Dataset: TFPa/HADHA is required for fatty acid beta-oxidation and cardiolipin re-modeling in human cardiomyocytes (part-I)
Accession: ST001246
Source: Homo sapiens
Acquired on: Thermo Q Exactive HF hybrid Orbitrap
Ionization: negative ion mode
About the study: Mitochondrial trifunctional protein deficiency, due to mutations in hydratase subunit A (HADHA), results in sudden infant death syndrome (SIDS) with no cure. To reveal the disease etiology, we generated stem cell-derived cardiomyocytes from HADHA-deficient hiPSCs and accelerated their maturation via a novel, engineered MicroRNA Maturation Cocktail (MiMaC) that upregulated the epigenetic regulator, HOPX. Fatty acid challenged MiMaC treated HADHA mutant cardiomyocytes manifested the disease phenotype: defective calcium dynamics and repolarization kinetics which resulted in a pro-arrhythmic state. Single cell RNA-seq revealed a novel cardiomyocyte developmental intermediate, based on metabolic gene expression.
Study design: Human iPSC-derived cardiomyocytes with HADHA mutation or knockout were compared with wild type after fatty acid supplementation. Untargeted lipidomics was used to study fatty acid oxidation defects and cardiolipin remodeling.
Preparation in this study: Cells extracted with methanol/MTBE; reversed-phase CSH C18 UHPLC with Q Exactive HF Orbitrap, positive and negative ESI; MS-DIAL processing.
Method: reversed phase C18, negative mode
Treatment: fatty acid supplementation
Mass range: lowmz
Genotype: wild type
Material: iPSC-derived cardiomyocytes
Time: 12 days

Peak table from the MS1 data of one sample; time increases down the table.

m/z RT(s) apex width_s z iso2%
158.974 282 1.3e7 6 1 4
100.932 282 8.7e6 3 - -
394.263 282 3.6e6 6 1 -
463.328 282 2.9e6 7 1 9
115.919 282 2.1e6 6 - -
358.151 282 1.4e6 10 1 -
159.975 282 1.4e6 6 1 -
101.932 282 1.2e6 5 - -
773.535 283 2.0e7 2 1 -
505.375 283 1.2e7 7 1 8
659.514 283 7.1e6 2 1 9
764.546 283 7.0e6 4 1 -
116.927 283 4.5e6 4 - -
244.064 283 1.4e6 6 - -
887.566 283 8.2e7 4 1 16
391.289 283 1.6e7 4 1 2
377.273 283 6.9e6 3 1 -
750.530 283 6.7e6 3 1 16
720.498 283 2.5e6 3 1 13
738.509 283 1.9e6 3 1 53
799.550 283 1.3e6 3 1 -
331.267 284 3.4e6 3 1 -
712.493 284 1.2e6 2 1 -
786.530 284 1.7e7 3 1 16
794.535 284 1.1e7 3 1 16
801.566 284 9.9e6 4 1 14
810.530 284 8.5e6 4 1 -
744.520 284 6.4e6 3 1 13
760.514 284 3.9e6 3 1 29
869.556 284 2.7e6 3 1 -
787.596 284 1.9e6 3 1 -
311.169 284 1.8e6 4 1 5
861.551 284 1.7e6 3 1 -
158.938 284 1.6e6 4 - -
139.006 284 1.5e6 6 - -
812.546 285 1.5e8 3 1 14
836.545 285 2.8e7 3 1 18
885.551 285 4.4e6 4 1 -
770.536 285 3.7e6 3 1 15
325.184 285 3.0e6 4 1 -
834.529 285 2.3e6 3 1 -
203.136 285 1.6e6 2 - -
871.571 285 2.2e7 2 1 18
367.244 285 1.9e7 4 1 38
485.273 286 4.0e6 3 1 7
913.582 286 3.5e6 3 1 21
897.587 286 2.8e6 2 1 -
370.244 286 1.6e6 4 - -
134.893 287 4.1e6 2 - -
136.891 287 1.4e6 2 - -
790.562 288 5.3e6 8 1 13
746.514 289 6.5e6 3 1 13
720.498 289 3.6e6 2 1 13
840.577 290 2.8e7 5 1 14
826.562 290 7.4e6 5 1 13
913.582 291 2.7e6 4 1 16
887.567 292 5.3e6 4 1 17
837.551 293 1.6e6 4 - -
852.577 294 1.7e6 3 1 15
866.593 294 6.9e6 3 1 18
838.561 295 3.3e7 4 1 -
158.974 295 2.8e6 12 - -
100.932 295 2.0e6 4 - -
816.577 295 3.8e7 5 1 14
803.565 295 4.0e6 5 1 -
802.562 296 8.0e6 5 - -
594.511 296 1.3e6 4 1 8
863.566 297 4.6e6 4 1 19
738.509 298 1.2e7 3 1 12
367.358 298 8.0e6 4 1 4
141.016 298 3.6e6 4 - -
828.577 300 3.0e6 4 1 13
842.593 300 1.1e7 4 1 13
749.535 302 4.5e7 5 1 11
764.524 302 1.7e7 3 1 13
849.460 302 2.3e6 2 1 15
567.511 303 1.4e7 3 1 7
553.495 303 7.7e6 3 1 7
714.509 303 2.6e6 5 1 11
100.932 303 1.7e6 4 - -
100.932 305 3.9e6 3 - -
824.582 305 8.6e6 4 1 14
810.567 305 3.0e6 3 1 6
842.593 306 7.2e6 4 1 14
775.550 306 5.3e6 3 1 12
828.577 306 2.4e6 4 1 14
788.546 306 4.5e7 4 1 13
839.565 306 1.8e6 4 - -
445.369 306 1.7e6 4 1 4
158.974 307 8.0e6 3 1 3
134.893 307 6.3e6 4 - -
100.932 307 5.8e6 4 - -
814.561 307 3.4e6 4 1 -
429.374 307 2.2e6 4 1 -
115.919 307 1.3e6 3 - -
740.525 307 1.1e7 4 1 13
850.598 307 4.2e6 5 - -
136.890 307 2.0e6 4 - -
772.530 307 1.3e6 4 1 11
851.601 309 2.2e6 5 - -
